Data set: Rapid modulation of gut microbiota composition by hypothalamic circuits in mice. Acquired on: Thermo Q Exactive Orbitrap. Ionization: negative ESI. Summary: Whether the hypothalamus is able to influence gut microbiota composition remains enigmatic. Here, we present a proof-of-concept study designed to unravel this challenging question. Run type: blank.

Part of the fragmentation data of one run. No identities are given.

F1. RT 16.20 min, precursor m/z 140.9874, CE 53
Strong	53.443, 54.549, 67.121, 98.686, 100.912, 104.473, 124.446
Very strong	91.992

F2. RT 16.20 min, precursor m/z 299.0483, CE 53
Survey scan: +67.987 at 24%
Strong	91.006, 265.280, 277.937
Very strong	91.991, 100.058

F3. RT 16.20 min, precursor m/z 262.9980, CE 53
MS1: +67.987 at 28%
Strong	56.338, 64.352, 90.681
Very strong	52.605, 68.726, 87.054, 100.058, 104.703, 121.288, 183.115

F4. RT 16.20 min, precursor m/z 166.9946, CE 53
Very strong	61.075, 68.996, 91.992, 137.909, 163.089

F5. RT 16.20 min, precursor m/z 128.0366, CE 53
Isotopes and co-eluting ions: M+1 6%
Strong	57.005, 71.625, 74.635, 105.585, 108.757
Very strong	84.944

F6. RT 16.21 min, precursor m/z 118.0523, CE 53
Very strong	51.512, 80.624, 100.952, 112.762

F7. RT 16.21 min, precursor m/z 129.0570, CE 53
Medium	50.919, 56.416, 69.774, 73.509, 91.821
Strong	59.326, 73.176, 90.839, 115.535, 123.643
Very strong	84.944

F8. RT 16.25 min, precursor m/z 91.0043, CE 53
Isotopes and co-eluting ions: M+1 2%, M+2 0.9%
Very strong	50.863, 55.870, 65.996, 66.138, 72.203, 73.809, 81.248

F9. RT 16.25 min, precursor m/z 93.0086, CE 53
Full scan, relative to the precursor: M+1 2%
Very strong	59.999, 65.015, 66.005

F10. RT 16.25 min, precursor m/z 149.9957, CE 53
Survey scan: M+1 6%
Very strong	52.113, 56.714, 61.183, 65.330, 78.690, 99.213, 111.206, 128.449

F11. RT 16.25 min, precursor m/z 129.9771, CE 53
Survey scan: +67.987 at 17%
Weak	64.965, 68.211, 110.756, 127.949
Very strong	61.988

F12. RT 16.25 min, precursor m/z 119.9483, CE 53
Medium	56.957, 74.508, 75.361, 107.493, 112.290, 113.977, 114.196
Very strong	61.988

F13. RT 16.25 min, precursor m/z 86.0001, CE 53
Medium	56.807, 76.387
Strong	78.804, 80.519
Very strong	86.000

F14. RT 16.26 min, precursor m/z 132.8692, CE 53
Medium	93.983
Strong	115.006
Very strong	68.996, 132.869

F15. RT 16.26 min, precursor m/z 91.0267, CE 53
Very strong	51.057, 53.996, 61.100, 62.371, 74.223

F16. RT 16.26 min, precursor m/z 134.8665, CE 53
Medium	63.003, 66.010, 91.989
Strong	65.015, 89.025, 134.867
Very strong	92.026

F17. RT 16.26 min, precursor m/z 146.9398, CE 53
Very strong	61.988

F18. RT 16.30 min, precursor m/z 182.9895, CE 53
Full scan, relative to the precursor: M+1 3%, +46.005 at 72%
Medium	112.987
Very strong	68.996

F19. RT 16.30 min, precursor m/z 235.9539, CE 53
Weak	50.726, 59.961, 63.500, 63.520, 80.326, 90.658, 190.685
Very strong	61.988

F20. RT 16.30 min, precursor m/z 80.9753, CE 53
Very strong	57.757, 65.024, 67.383

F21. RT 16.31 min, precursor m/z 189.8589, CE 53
Medium	91.990
Strong	161.877
Very strong	61.988, 143.867

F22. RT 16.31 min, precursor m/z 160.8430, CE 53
Medium	56.835, 58.477, 73.265, 91.446, 95.164, 112.029
Very strong	160.843

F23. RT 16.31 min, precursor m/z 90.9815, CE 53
Very strong	52.279, 70.204, 80.181

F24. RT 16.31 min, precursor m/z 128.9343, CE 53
Medium	52.981
Strong	69.052, 91.992
Very strong	84.944

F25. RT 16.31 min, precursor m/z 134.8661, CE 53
Medium	66.010, 91.992, 106.893
Strong	65.015, 89.025
Very strong	92.026, 134.867

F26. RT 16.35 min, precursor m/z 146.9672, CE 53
Very strong	61.988

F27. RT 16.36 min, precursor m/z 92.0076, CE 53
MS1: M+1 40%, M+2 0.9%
Very strong	52.592, 67.102, 76.892

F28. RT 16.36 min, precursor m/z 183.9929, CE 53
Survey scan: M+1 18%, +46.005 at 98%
Medium	91.991, 112.987
Strong	69.999, 113.990
Very strong	68.996

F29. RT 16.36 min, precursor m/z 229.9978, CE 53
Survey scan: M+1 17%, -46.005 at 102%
Medium	91.990, 93.923, 112.987
Strong	69.999
Very strong	68.996

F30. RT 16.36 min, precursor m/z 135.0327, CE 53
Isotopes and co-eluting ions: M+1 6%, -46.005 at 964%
Medium	52.900, 89.025, 106.087, 127.050
Strong	65.014
Very strong	92.026, 135.033

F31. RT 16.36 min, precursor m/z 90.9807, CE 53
Very strong	51.128, 58.161, 70.967

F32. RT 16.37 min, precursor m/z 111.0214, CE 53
Very strong	50.920, 64.744, 91.990, 111.021

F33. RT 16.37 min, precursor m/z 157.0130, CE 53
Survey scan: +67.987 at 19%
Strong	77.925, 86.054
Very strong	89.025, 91.990

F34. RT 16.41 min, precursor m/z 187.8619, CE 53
Medium	91.992, 110.886, 141.126
Strong	141.869, 159.880
Very strong	61.988

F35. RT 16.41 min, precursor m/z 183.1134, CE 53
Weak	138.095
Strong	112.987
Very strong	68.996

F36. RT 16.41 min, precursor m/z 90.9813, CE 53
Very strong	50.920, 66.786, 67.353, 80.061, 82.335

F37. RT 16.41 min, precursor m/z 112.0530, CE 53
Medium	50.055, 62.031
Very strong	112.053

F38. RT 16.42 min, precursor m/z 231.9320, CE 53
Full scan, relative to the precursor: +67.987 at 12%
Strong	91.992, 97.072, 99.075, 99.927, 107.866, 155.930, 195.107
Very strong	61.988

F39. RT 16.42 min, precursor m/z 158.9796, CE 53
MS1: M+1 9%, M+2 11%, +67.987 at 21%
Strong	51.193, 67.596, 72.661, 94.152, 112.347
Very strong	91.990, 102.990, 130.985

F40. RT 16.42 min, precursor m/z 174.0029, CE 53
Medium	71.676, 79.747, 91.991, 96.342, 96.773, 159.575
Very strong	61.988

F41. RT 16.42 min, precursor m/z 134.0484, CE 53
Medium	52.537, 54.190, 75.831, 102.942
Strong	56.243, 97.399, 106.626, 107.038
Very strong	134.049

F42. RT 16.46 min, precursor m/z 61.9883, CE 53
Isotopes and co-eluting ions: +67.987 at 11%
Very strong	61.988

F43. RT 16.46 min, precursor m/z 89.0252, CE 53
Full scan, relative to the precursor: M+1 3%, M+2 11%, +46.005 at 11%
Weak	65.018, 71.014, 87.009
Very strong	89.025

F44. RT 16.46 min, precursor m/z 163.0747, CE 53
Medium	66.886, 86.046, 87.054, 91.988, 118.082
Strong	61.988, 72.035, 145.051
Very strong	100.058, 163.075

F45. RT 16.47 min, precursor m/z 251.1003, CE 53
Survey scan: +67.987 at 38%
Medium	58.929, 65.987, 96.950, 160.098, 183.112
Very strong	138.095

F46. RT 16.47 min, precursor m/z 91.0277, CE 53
Very strong	56.601, 62.916, 70.191, 77.667

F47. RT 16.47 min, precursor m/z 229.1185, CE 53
Weak	138.095
Medium	182.990
Strong	112.987
Very strong	68.996

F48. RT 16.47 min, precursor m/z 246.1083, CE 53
Very strong	61.988

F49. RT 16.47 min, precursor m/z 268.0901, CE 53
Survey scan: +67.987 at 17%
Medium	75.648, 78.772, 80.795, 81.249, 83.659, 88.954, 154.491, 188.715, 194.617, 223.516, 251.603
Very strong	61.988

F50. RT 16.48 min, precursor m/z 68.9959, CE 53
Very strong	58.230

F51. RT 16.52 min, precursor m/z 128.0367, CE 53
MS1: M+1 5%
Medium	87.922, 89.924, 91.992
Very strong	128.037
